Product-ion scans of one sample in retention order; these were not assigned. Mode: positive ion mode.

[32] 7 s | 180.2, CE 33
++++, 70-100%: [133.0, 134.0, 163.1]
++, 10-30%: [135.1, 162.1]
+, 0-10%: [123.0, 132.0, 136.1, 146.9, 151.1, 152.1, 160.9, 180.0]

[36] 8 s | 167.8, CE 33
++++, 70-100%: [149.9, 151.0]
+++, 30-70%: [148.9]
++, 10-30%: [121.0, 121.9, 134.8, 140.1]
+, 0-10%: [108.8, 111.0, 123.1, 124.3, 131.0, 131.9, 139.0, 168.1]

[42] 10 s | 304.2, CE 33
++++, 70-100%: [287.0]
++, 10-30%: [199.1, 286.3]
+, 0-10%: [111.0]

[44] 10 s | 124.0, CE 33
++++, 70-100%: [106.9]
+++, 30-70%: [123.9]
+, 0-10%: [67.9, 106.1]

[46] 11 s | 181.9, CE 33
++++, 70-100%: [134.0]
+++, 30-70%: [133.0, 135.0, 163.9]
+, 0-10%: [136.1, 148.9, 153.0, 161.9, 163.1, 165.1]

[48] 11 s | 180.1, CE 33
++++, 70-100%: [133.0, 163.0]
+++, 30-70%: [134.0]
++, 10-30%: [135.0, 150.9, 161.0, 162.1]
+, 0-10%: [123.0, 132.0, 136.1, 146.8, 152.0, 180.1]

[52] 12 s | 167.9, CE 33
++++, 70-100%: [150.0]
+++, 30-70%: [151.1]
++, 10-30%: [120.9, 134.8, 139.9, 149.0]
+, 0-10%: [122.0, 123.0, 124.9, 131.9, 139.0, 168.0]

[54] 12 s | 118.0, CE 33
++++, 70-100%: [118.0]
+, 0-10%: [71.9, 73.9, 74.9, 84.9, 89.0, 90.0, 99.0, 99.9, 101.0]

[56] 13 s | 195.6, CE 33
++++, 70-100%: [162.9]
+++, 30-70%: [163.9, 177.0, 178.0]
++, 10-30%: [179.1]
+, 0-10%: [88.8, 133.0, 134.1, 135.0, 136.0, 138.2, 139.1, 148.9, 150.2, 151.0, 152.1, 153.0, 159.1, 164.9, 166.9, 167.9, 181.5]

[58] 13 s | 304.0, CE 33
++++, 70-100%: [286.8]
++, 10-30%: [199.1, 286.2]
+, 0-10%: [111.0, 285.2]

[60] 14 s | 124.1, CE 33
++++, 70-100%: [106.9]
+++, 30-70%: [124.0]
+, 0-10%: [67.8, 106.0]

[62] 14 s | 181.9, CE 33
++++, 70-100%: [134.0]
+++, 30-70%: [133.1, 135.0]
++, 10-30%: [163.3, 163.9]
+, 0-10%: [136.0, 162.0, 165.0]

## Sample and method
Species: Nicotiana tabacum
Method: LC-MS positive ion mode, Thermo LTQ
Material: leaf
Strain: White Burley
Title: M-CMV infected Nicotiana tabacum
Accession: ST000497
